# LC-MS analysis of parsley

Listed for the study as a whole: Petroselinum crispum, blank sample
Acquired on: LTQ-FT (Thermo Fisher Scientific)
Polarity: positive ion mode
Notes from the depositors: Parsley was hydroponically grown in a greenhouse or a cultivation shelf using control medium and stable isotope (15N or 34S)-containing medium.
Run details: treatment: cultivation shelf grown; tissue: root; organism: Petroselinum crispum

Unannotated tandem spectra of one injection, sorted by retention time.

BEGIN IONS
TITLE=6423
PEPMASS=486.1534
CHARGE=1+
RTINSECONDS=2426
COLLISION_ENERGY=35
357.1195 100
211.0157 22
411.2710 10
339.7958 7
254.1521 7
467.3568 5
468.3129 4
145.0214 3
177.0459 3
END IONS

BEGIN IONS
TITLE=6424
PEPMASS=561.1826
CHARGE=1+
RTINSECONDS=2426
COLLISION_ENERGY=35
543.3603 100
542.2213 45
499.4448 24
525.2422 16
428.0497 12
512.5067 12
398.3896 11
494.7443 10
486.3555 10
414.2997 9
395.2475 9
524.3587 9
413.4909 8
473.5208 8
399.2658 8
342.2649 7
515.0654 7
431.7016 7
478.9744 7
440.3809 7
200.9498 6
551.6992 6
552.6550 6
246.2631 6
415.9905 6
495.6808 5
278.9738 5
484.9334 5
END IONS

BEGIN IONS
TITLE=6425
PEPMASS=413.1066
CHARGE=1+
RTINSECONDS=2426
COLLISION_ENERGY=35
395.2477 100
394.3376 50
251.1712 20
368.6662 15
377.1964 14
376.1336 7
301.2015 6
308.1678 6
403.6935 6
233.0314 6
184.1333 5
367.1131 5
351.1890 4
324.3074 4
332.1745 3
248.9543 3
147.0654 3
381.2719 3
352.3057 3
296.0812 3
396.2531 3
273.0520 3
397.2712 2
205.1047 2
END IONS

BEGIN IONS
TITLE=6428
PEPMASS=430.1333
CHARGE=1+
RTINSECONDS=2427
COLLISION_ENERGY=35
395.1371 100
412.8070 68
377.1764 17
411.3978 6
359.1495 5
146.9857 4
412.1054 4
341.2183 2
END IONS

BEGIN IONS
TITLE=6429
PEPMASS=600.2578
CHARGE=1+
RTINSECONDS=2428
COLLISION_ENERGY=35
564.4109 100
582.2530 94
435.2755 27
308.1896 21
581.4678 18
546.3499 17
417.2799 13
453.3452 10
452.3189 7
257.0687 6
563.8104 6
239.2684 5
471.3152 4
386.3908 4
368.3972 3
489.4049 3
555.5197 3
526.3658 3
305.3016 3
470.3411 2
274.1610 2
396.2490 2
END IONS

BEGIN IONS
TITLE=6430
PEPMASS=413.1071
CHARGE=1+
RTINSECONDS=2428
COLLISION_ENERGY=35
395.1207 100
394.3961 45
377.1934 19
368.6800 18
251.1170 9
403.8251 8
331.7491 7
301.1938 6
366.7932 6
402.2509 5
283.1435 4
289.0842 4
323.0645 4
231.1063 3
248.1477 3
352.0540 3
396.2381 3
233.1268 3
296.3564 3
350.3599 3
270.8947 2
282.2767 2
255.1159 2
325.1853 2
183.9222 2
188.8634 2
END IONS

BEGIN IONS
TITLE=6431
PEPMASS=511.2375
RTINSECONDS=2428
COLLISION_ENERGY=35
493.3077 100
492.4363 44
380.2867 38
467.1628 20
429.1763 16
475.4697 14
349.3162 14
267.1079 13
372.2440 12
456.4152 12
494.2849 12
352.0701 10
483.1312 10
499.3746 9
307.9269 8
470.0235 5
201.1704 5
228.1545 5
474.5294 5
153.1650 4
420.3923 4
364.7116 4
280.9152 4
451.1334 4
452.1559 4
466.3311 4
313.3069 4
396.2980 4
END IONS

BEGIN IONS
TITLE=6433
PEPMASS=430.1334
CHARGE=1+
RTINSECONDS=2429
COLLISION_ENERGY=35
395.1608 100
412.8152 62
377.0246 17
394.4680 14
412.0205 7
359.0860 5
411.2126 3
147.0638 3
END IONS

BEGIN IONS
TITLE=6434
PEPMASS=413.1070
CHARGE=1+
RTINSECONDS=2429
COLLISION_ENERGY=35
395.1600 100
394.3517 41
251.1665 15
377.2372 14
368.7520 11
146.9935 5
404.2647 4
376.4297 4
359.1772 4
245.1666 3
266.0653 3
387.6942 3
295.8989 2
284.1012 2
241.9664 2
189.1299 2
END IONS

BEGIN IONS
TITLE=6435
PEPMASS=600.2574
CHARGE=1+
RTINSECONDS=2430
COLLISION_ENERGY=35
564.3508 100
582.3770 77
581.7570 32
435.3695 20
308.0575 19
546.3549 15
417.4396 9
453.3216 8
452.3079 7
386.2877 5
471.4110 5
489.4149 4
434.1566 4
257.2507 4
275.1386 3
178.9021 3
507.4739 2
291.2349 2
END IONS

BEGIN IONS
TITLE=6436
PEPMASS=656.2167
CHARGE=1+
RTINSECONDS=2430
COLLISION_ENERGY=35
572.9985 100
379.2816 87
637.2424 79
233.1709 35
624.2047 28
590.8045 28
638.4120 27
566.4500 23
610.2835 19
527.1956 18
526.1385 18
475.2264 17
493.7849 16
593.7794 16
485.2569 14
511.3842 14
612.2885 14
411.1060 13
505.3776 13
619.1589 12
512.1852 12
549.8058 11
589.7723 11
200.8618 11
397.0412 10
644.5497 10
563.2499 10
578.1238 10
END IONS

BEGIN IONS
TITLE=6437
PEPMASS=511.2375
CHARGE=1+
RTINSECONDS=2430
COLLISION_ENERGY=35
492.6500 100
493.3416 97
494.2547 41
380.1165 38
466.3893 35
461.8996 32
474.4937 29
475.5400 28
342.2526 27
457.3057 27
433.0797 27
438.2165 27
413.4424 21
349.4008 21
373.3223 20
499.8102 17
418.1750 17
465.2471 17
289.0449 16
267.0970 15
249.0564 15
295.1826 15
445.6987 13
378.4238 13
463.2719 12
346.1848 12
420.4252 12
330.1465 12
END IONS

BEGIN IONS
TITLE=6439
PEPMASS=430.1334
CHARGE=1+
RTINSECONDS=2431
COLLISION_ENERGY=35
395.1752 100
412.8447 56
377.0645 17
394.4071 13
412.1858 7
359.0808 4
147.0351 4
411.3470 4
END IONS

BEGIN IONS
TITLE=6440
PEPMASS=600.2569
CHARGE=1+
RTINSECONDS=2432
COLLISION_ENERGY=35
564.3080 100
582.2629 88
435.4189 19
308.1938 18
546.3569 14
581.5779 14
453.1664 8
471.3211 8
417.4151 8
386.3405 6
452.3301 5
489.3638 5
239.2310 4
470.2715 3
257.1896 3
368.3506 3
434.7608 3
556.6152 2
275.2444 2
END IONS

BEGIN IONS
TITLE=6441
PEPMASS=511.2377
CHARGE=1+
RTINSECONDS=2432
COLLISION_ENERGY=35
493.1981 100
325.1514 39
467.3107 36
380.2987 32
492.2408 26
475.2444 22
441.3322 15
466.1932 14
382.2526 13
463.3400 12
494.0063 12
432.1396 11
465.2033 10
398.0370 10
444.8980 10
349.2670 9
456.3035 9
476.0758 8
499.7988 8
447.0912 7
262.9777 7
352.2582 7
437.4041 7
343.0616 6
490.3669 6
452.1170 6
446.1323 6
331.2828 5
END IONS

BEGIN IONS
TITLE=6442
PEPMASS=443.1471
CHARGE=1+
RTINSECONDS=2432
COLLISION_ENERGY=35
251.0591 100
193.0250 17
161.0858 6
425.2445 3
234.1279 2
END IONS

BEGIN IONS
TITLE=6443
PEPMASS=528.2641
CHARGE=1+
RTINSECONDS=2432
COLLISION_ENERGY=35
510.1614 100
399.2370 85
366.3445 48
365.2527 29
395.3146 28
492.3865 26
339.0252 26
468.0211 21
511.2302 21
381.2722 15
420.0308 14
203.1363 13
397.7751 13
341.2374 13
458.8127 12
376.3943 12
493.1054 11
264.2805 10
356.6506 10
423.3311 10
519.7665 9
401.4278 9
482.5621 9
484.2371 8
406.3852 8
162.8960 8
373.8762 7
384.3840 7
END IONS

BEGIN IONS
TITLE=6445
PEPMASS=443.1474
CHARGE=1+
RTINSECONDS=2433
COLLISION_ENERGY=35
251.0426 100
193.0353 15
161.0635 6
END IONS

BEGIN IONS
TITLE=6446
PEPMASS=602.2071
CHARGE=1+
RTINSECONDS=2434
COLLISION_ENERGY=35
583.1940 100
584.2911 96
565.3203 64
566.3056 51
308.1849 18
547.3408 18
437.3337 17
436.2975 14
455.3511 12
309.2557 9
473.2805 9
472.4756 7
548.3196 7
558.4103 6
418.1550 5
277.2209 5
527.2979 5
419.3478 5
539.3600 4
440.2445 4
247.0257 4
223.0441 4
498.3929 4
275.1606 4
592.4155 4
387.4435 3
388.4229 3
454.3763 3
END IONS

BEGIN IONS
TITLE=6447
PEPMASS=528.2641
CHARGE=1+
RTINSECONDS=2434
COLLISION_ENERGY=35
510.4401 100
399.1171 61
366.3672 41
518.9188 37
511.1344 26
395.1211 21
484.2250 19
492.5807 18
381.1008 18
489.1050 13
509.3052 12
374.9241 12
339.0881 12
447.8122 11
413.1784 10
514.4543 9
493.3924 9
454.8162 9
326.1126 9
245.2464 9
165.8066 9
179.1191 7
442.0829 7
276.0674 7
519.7006 7
460.2855 6
324.1011 6
340.0303 6
END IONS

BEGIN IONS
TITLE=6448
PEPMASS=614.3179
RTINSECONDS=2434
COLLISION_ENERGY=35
596.3364 100
578.2103 46
595.6431 14
570.2329 12
452.3698 12
551.9985 10
435.3442 9
470.3130 8
448.9716 8
209.0008 8
437.3690 7
349.2662 7
366.0559 6
512.3196 6
438.4442 6
467.0564 6
524.2338 6
573.9288 6
485.4047 5
365.1251 5
492.7153 5
582.9694 5
323.3527 5
569.4693 5
391.2686 4
416.7995 4
424.7076 4
308.1020 4
END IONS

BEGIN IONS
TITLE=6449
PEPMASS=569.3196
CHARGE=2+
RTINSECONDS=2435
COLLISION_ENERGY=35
878.6227 100
765.5283 82
260.1413 38
560.4206 35
373.2313 30
619.4448 26
519.4808 25
551.4500 24
618.4106 24
961.6755 22
444.3386 18
879.7300 16
943.6537 12
552.3124 12
766.4802 9
520.3900 9
243.1202 8
962.7490 7
493.3291 7
532.3345 7
495.0282 5
561.0837 5
286.2445 5
860.6732 5
506.1157 5
526.0723 4
543.2884 4
407.2203 4
END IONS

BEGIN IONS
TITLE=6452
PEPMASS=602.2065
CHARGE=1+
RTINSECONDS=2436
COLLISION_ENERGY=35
584.2844 100
583.3215 72
565.3156 51
566.3737 40
455.3899 20
437.3668 16
308.1744 15
454.4536 14
436.3400 13
440.3444 10
547.3352 9
309.1769 9
419.2976 7
526.3150 7
557.1974 6
275.2877 6
558.5293 5
548.5807 5
277.2132 5
285.0957 5
582.6684 5
473.2121 5
556.3431 5
257.2094 5
418.1757 5
472.2034 4
452.3495 4
223.1707 4
END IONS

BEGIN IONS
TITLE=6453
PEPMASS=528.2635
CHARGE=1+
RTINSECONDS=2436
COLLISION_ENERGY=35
510.5018 100
399.2517 90
366.2053 82
381.1055 46
509.7040 42
364.6587 29
493.2402 26
454.3268 26
466.8154 26
349.3026 23
520.0043 21
338.9136 21
446.9496 20
511.4464 19
348.0429 18
482.4572 18
308.3126 17
340.8986 16
202.9113 15
492.2366 15
462.4706 15
481.8364 13
498.3441 13
412.2648 12
457.4412 12
385.2849 12
298.2308 11
369.1296 11
END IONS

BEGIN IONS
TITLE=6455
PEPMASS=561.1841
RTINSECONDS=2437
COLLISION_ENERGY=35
543.2899 100
525.3951 49
542.2985 38
552.0733 27
495.6843 22
488.1590 19
524.3162 18
432.1172 16
413.0569 15
414.3367 15
385.1487 11
499.3264 11
478.8864 11
399.1901 10
327.2657 10
496.9921 9
211.1774 9
397.3792 9
472.5140 9
514.3891 9
507.4465 8
426.1885 8
219.0352 8
363.1075 7
405.1503 7
374.4589 7
515.0859 7
261.1764 6
END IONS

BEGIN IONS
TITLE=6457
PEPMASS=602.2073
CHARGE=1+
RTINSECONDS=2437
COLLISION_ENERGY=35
583.1734 100
584.2319 99
565.3628 58
566.2527 38
437.2715 37
455.3290 26
308.2621 23
454.2274 15
436.3418 14
548.6856 13
419.3506 10
293.1696 9
586.8384 8
473.2417 8
223.0333 8
276.2334 7
444.3260 7
334.0629 6
539.4611 6
481.2186 6
472.2321 6
471.0225 6
418.1184 5
387.3325 5
558.4998 5
289.9964 5
529.7234 5
585.0596 5
END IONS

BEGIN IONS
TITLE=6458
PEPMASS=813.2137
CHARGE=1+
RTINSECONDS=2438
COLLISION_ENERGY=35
565.1738 100
433.2479 94
681.1927 86
271.1266 69
317.1227 21
727.2006 14
595.1848 12
519.2785 11
651.2648 11
547.2035 9
795.3273 8
359.2861 8
637.1883 5
607.1970 5
663.2083 4
769.3204 4
794.3061 3
589.1655 3
479.2936 2
END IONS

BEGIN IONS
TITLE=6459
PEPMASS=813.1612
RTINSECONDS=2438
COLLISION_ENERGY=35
565.2252 100
681.1921 92
433.1719 90
271.1272 75
317.1924 24
651.1821 16
595.2379 15
727.1244 11
519.2726 11
547.2899 9
794.7775 8
795.5527 5
663.3568 4
359.1807 4
637.5103 3
607.0727 3
479.2657 3
475.4445 3
769.2896 3
665.3990 2
302.3307 2
655.2786 2
END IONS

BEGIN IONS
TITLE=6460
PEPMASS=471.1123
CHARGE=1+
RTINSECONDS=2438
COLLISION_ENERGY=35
223.1210 100
427.2678 9
453.2544 7
452.2263 5
435.0566 5
231.0419 3
309.1722 2
END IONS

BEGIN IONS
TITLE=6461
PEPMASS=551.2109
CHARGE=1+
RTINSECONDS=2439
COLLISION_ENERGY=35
532.9129 100
533.5345 90
353.2064 77
375.3361 28
515.4613 22
491.0757 22
521.1663 21
303.0268 18
422.1101 17
339.1982 13
507.4171 12
389.2746 12
404.3431 12
504.8625 11
248.7995 11
505.7191 10
371.2797 10
308.0997 10
423.2051 9
508.3008 8
448.0364 8
409.1627 7
461.3073 7
496.2363 7
487.0125 7
451.2264 6
273.0703 6
458.3156 6
END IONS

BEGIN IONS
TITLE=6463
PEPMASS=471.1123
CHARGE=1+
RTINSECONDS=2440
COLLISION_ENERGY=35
223.0909 100
427.2367 9
452.3394 9
453.3430 6
435.1046 5
231.0387 3
308.3546 2
END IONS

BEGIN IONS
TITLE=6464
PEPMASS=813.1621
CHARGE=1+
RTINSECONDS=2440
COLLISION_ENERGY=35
565.2643 100
681.2209 76
433.1780 66
271.1352 48
317.1624 21
547.2881 12
359.2215 11
595.2245 10
651.3069 8
519.3242 8
607.0530 8
727.1957 7
795.1602 7
637.3569 5
589.1971 4
777.2430 3
769.1699 3
665.3710 3
479.1896 2
END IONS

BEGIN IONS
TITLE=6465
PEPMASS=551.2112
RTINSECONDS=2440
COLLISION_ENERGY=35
533.3199 100
532.4568 63
353.2521 44
422.2239 27
511.3696 26
477.5046 23
507.3699 21
371.2487 20
430.2602 16
373.4591 16
465.4466 15
374.1630 15
416.8790 14
490.3622 14
420.8513 13
514.3495 13
419.4211 13
405.4566 12
403.2781 12
462.0102 11
303.2203 11
326.9810 10
542.4443 9
497.0873 9
491.3090 8
275.0984 8
519.7762 8
243.1747 7
END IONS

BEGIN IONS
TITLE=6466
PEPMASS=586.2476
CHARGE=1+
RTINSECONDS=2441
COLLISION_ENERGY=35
568.3204 100
231.0896 98
551.1013 57
567.3809 54
542.1255 45
550.3294 44
191.1792 42
209.1831 40
423.0243 29
564.1977 26
213.0712 22
389.0143 18
503.5549 17
549.1150 17
499.5156 16
506.1336 15
223.1571 15
465.2919 14
446.3527 14
342.2233 14
371.2715 14
464.4296 14
555.8344 13
577.3929 12
357.0036 12
407.3063 12
504.9907 12
455.4352 12
END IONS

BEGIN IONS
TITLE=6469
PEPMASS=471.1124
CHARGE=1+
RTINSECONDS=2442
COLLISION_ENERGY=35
223.0654 100
427.3590 11
452.3100 7
435.0460 5
231.0805 5
453.3914 3
END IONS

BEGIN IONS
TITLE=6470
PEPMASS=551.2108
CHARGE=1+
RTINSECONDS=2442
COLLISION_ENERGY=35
533.4352 100
353.1057 66
532.7026 64
375.2326 49
519.3080 28
177.0155 27
504.8891 25
507.3965 25
539.4136 21
437.9833 17
542.5559 15
403.6503 15
541.2342 15
421.5025 14
249.1107 14
393.7589 13
506.7835 13
541.9484 12
297.3705 12
389.4311 11
534.4009 11
301.2286 11
371.2357 10
528.8644 10
544.7962 10
469.7445 9
515.0145 9
461.4783 9
END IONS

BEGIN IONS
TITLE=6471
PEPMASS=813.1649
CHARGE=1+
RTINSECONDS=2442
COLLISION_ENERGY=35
565.2534 100
681.1818 54
433.1445 50
271.1420 39
317.2006 21
795.0713 14
547.2421 11
595.2023 10
727.3120 8
651.4001 6
519.1465 6
777.1124 5
359.2737 5
637.1368 5
589.1956 3
529.2311 3
425.4497 2
479.0995 2
607.2780 2
END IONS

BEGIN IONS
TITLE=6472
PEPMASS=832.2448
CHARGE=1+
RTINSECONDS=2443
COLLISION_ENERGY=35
670.1661 100
490.1883 54
549.3013 9
814.4860 9
652.0533 8
472.2566 6
446.2603 5
685.1664 3
531.1052 2
284.3380 2
END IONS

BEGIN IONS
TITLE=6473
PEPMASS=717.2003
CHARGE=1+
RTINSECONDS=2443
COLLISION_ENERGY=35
681.0994 100
655.7219 85
698.4169 76
699.5108 65
672.4990 57
662.5475 57
447.3198 56
640.5285 55
313.1073 54
656.5300 51
477.1804 39
318.2484 35
521.6054 32
664.8410 32
516.4902 31
695.0508 31
674.4490 30
536.1686 30
406.2830 29
600.9689 29
631.5107 25
479.1257 25
375.0378 25
435.1064 24
651.2154 23
455.4731 22
540.2505 22
345.0114 21
END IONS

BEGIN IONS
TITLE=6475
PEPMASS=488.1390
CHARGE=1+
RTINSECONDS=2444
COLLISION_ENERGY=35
469.3620 100
470.9367 68
470.3069 60
223.0838 53
403.3727 20
400.2075 17
443.3536 17
325.0912 14
311.3052 13
335.2482 13
371.3068 13
333.3228 11
326.1820 10
444.3110 10
399.3517 9
355.3100 9
432.3329 9
457.9904 8
297.1558 8
479.5609 7
478.2503 7
402.2654 7
358.0923 7
331.1552 7
341.1952 6
184.2143 6
363.1939 6
313.3185 6
END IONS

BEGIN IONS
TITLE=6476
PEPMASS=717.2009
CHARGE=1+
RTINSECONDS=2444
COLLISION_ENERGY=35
699.4605 100
698.4869 74
673.4009 49
523.4423 46
532.5411 37
356.9457 34
662.5147 26
507.4216 26
708.3478 24
702.1646 23
450.4946 22
584.2745 22
515.3372 19
568.6706 17
477.3809 17
655.2364 17
549.2637 16
519.2116 16
425.9076 16
685.0875 15
587.7191 13
419.2313 13
559.8869 13
595.4228 12
553.6844 12
393.0192 12
376.9717 12
209.1834 11
END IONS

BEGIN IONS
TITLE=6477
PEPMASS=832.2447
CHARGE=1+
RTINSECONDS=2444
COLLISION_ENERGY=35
670.1358 100
490.1744 66
549.1132 10
814.2694 7
652.1957 5
472.2822 3
355.2652 3
385.3035 2
END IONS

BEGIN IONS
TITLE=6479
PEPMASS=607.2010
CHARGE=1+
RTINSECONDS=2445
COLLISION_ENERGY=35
410.7836 100
588.3452 94
589.3469 82
467.3433 76
431.1436 56
392.9330 30
570.4279 30
341.6643 28
230.9013 27
445.3464 27
426.4682 24
563.3694 23
571.2437 22
356.8531 21
324.9499 21
411.9979 18
374.9786 18
530.3915 17
359.2426 17
597.7105 16
576.1570 15
201.1638 14
475.5776 13
248.7930 13
408.1232 13
444.1478 12
455.2780 11
427.1619 10
END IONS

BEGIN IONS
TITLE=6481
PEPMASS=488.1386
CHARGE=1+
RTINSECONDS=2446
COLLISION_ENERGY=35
470.2757 100
223.0276 100
469.2794 88
470.8925 81
341.2977 28
400.0198 27
443.2381 24
403.3606 21
444.3281 20
335.1643 20
478.4344 18
325.3133 18
333.3362 15
355.2849 14
427.2834 13
315.1347 13
326.2339 13
363.6849 12
451.4886 10
452.3347 9
334.3390 9
359.1265 9
423.1752 9
480.4843 9
392.8427 8
401.0354 8
456.3614 8
245.1917 8
END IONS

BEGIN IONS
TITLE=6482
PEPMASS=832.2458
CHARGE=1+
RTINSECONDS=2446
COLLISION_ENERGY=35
670.1254 100
490.1258 62
652.0679 12
549.1542 8
446.0994 7
813.6286 5
355.1951 5
814.4977 4
531.2971 3
401.1596 3
281.3052 3
775.1928 2
299.0641 2
END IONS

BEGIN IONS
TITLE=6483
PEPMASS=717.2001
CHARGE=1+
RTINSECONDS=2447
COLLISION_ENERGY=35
698.4722 100
671.4780 64
672.4750 58
541.4395 56
699.3441 53
386.9899 48
468.9548 45
680.2991 38
419.3840 34
521.7311 34
704.9700 32
586.5442 32
673.1871 31
578.4963 28
587.9194 26
643.2902 26
552.4422 24
515.3636 22
468.1987 21
648.3282 20
696.6571 20
598.5194 20
348.3951 20
523.4267 19
565.0312 19
548.1193 19
640.6028 18
695.0725 18
END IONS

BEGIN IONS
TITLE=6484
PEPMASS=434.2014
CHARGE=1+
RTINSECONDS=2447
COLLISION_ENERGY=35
284.9897 100
295.1261 88
258.9057 77
254.8321 72
416.2859 39
201.1324 36
189.0921 25
219.0323 23
415.2207 20
301.9952 16
416.9268 15
257.8607 15
240.8420 15
391.2582 12
133.0796 12
207.1289 12
171.1140 9
277.0375 9
398.4761 8
231.0942 7
271.0085 7
162.9550 7
150.0742 7
127.0456 7
388.3611 6
147.0679 6
237.0618 6
249.0916 5
END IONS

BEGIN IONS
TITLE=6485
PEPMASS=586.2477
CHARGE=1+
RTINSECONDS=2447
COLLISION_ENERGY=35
568.2452 100
550.7893 81
231.1895 67
190.9773 55
569.1718 43
564.6665 33
555.2293 30
465.4111 28
389.2533 21
209.1923 20
456.4590 18
242.1278 18
342.3281 17
542.3959 17
423.5124 16
410.0623 15
223.1921 14
271.0546 14
193.2355 13
566.2256 12
260.2681 12
435.3022 11
407.0864 11
551.5478 11
397.3928 10
520.4632 10
532.2462 9
457.1133 9
END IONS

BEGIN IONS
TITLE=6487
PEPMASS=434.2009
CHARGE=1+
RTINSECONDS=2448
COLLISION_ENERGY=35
294.9949 100
285.0833 77
258.8464 63
254.8976 59
219.0318 29
416.2221 27
189.0311 23
201.0601 19
415.2755 19
258.0816 15
254.2059 14
171.1486 13
132.9965 12
416.9471 12
206.9426 11
276.9956 10
240.9107 10
149.9662 8
162.8927 8
398.3511 8
302.2133 7
391.1444 6
144.9561 6
222.9947 6
231.1083 5
127.0060 4
236.9496 4
174.9695 4
END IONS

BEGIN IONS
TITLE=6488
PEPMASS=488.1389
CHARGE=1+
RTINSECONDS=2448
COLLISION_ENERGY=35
471.0516 100
223.0390 91
469.3858 59
470.2736 57
335.2853 29
341.1261 23
443.2517 16
444.3783 16
326.1523 16
403.3380 16
355.3141 15
311.1654 14
359.2266 14
363.1292 14
400.0584 13
426.9986 12
333.2860 11
358.3155 10
384.1244 10
325.2965 10
421.3964 9
478.8157 9
457.9467 9
390.9664 9
340.2032 9
336.2861 8
441.5055 8
413.0503 7
END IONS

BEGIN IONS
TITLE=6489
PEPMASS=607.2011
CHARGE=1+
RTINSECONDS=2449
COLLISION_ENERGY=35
445.3170 100
588.4366 79
589.3373 74
410.7191 58
340.8460 44
467.2219 41
393.0480 40
431.2687 29
570.5517 19
598.2887 19
444.4717 18
323.0582 17
325.0878 16
409.0613 15
477.3613 15
571.4247 15
566.4172 14
487.2270 14
391.1172 14
426.8018 14
507.9696 14
456.3809 13
338.9303 13
572.9336 12
592.2377 12
534.3074 12
474.3286 12
491.1148 12
END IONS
